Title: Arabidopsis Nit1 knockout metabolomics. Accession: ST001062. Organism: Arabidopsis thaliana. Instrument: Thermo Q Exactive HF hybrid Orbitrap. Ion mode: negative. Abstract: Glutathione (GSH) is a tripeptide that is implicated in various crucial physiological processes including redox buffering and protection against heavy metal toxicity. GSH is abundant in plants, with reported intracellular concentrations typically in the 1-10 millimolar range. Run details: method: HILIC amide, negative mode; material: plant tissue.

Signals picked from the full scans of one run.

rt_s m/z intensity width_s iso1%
309 317.882 1.0e6 12 -
309 542.051 7.0e5 2 -
309 115.523 3.3e5 3 -
309 320.959 2.9e5 2 -
311 91.002 1.9e6 4 -
311 239.077 1.5e6 5 12
312 421.166 5.3e5 4 19
312 101.023 5.2e5 12 -
312 91.002 1.9e6 2 -
312 301.020 1.4e6 5 11
312 487.125 1.3e6 3 29
313 457.209 4.1e5 3 17
313 311.135 4.0e5 5 17
314 129.018 3.5e6 4 -
314 322.093 6.3e5 5 14
314 335.099 3.8e5 5 18
314 189.003 3.6e5 5 -
314 297.119 3.4e6 5 14
314 315.885 1.6e6 12 9
314 353.859 1.4e6 9 -
314 87.008 1.2e6 5 -
314 100.932 4.8e5 14 -
314 355.856 4.6e5 9 -
314 574.037 2.8e5 2 -
315 160.841 1.6e6 16 -
315 164.835 4.7e5 13 -
315 320.959 3.5e5 4 -
316 96.959 3.9e6 3 -
316 557.022 2.7e6 3 20
316 299.986 1.5e6 4 8
316 119.266 1.4e6 3 -
316 119.269 7.0e5 3 -
316 395.193 6.9e5 6 21
316 241.002 3.9e5 4 -
316 446.047 3.8e5 2 36
316 315.012 3.8e5 3 -
316 95.951 3.6e5 4 -
316 237.008 2.9e5 25 -
316 119.517 2.7e5 3 -
316 100.932 6.6e5 8 -
